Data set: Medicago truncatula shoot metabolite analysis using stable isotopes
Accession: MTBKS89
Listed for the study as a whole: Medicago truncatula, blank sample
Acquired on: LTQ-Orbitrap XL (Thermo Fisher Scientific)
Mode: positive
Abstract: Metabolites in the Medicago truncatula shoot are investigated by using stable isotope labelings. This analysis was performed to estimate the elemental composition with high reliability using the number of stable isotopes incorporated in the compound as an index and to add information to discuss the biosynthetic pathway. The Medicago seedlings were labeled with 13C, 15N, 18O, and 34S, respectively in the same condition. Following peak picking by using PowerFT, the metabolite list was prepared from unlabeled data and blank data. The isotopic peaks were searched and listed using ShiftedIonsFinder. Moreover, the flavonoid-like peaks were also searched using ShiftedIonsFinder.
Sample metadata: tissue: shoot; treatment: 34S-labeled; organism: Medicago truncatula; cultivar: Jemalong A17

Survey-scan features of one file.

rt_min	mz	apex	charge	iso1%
53.09	822.537	1.9e5	1	52
53.09	429.373	1.7e5	1	23
53.09	431.377	1.5e5	-	-
53.09	975.566	1.3e5	1	47
53.09	970.610	9.7e4	1	47
53.19	617.420	4.1e5	1	46
53.19	615.405	2.3e5	1	34
53.41	787.534	1.9e5	1	50
53.41	782.578	1.4e5	1	48
53.45	829.508	3.0e5	1	53
53.49	824.552	2.3e5	1	49
53.57	483.345	1.5e5	1	32
53.57	570.510	1.1e5	1	48
53.57	685.465	1.1e5	1	44
53.60	572.514	4.9e5	1	37
53.67	583.415	1.9e5	1	51
53.71	465.334	4.5e5	1	33
53.71	443.352	3.3e5	1	34
53.71	565.404	9.9e4	1	44
53.78	827.492	5.4e5	1	49
53.78	822.537	1.1e5	1	58
53.93	831.524	1.2e5	1	62
54.00	797.518	2.2e5	1	51
54.00	792.563	2.1e5	1	49
54.10	808.558	6.4e5	1	48
54.10	611.467	1.8e5	1	44
54.14	773.520	2.5e5	1	52
54.21	627.460	1.1e5	1	45
54.52	256.264	5.6e5	1	19
54.91	789.516	2.1e5	1	44
54.97	282.285	1.4e5	1	20
54.97	282.272	1.1e5	-	-
55.00	946.647	3.6e5	1	54
55.00	265.253	1.4e5	1	19
55.03	951.603	3.9e5	1	53
55.09	627.460	4.7e5	1	40
55.09	645.471	1.4e5	1	38
55.13	1054.298	1.5e5	1	87
55.20	798.610	5.0e5	1	49
55.23	371.101	9.8e4	1	32
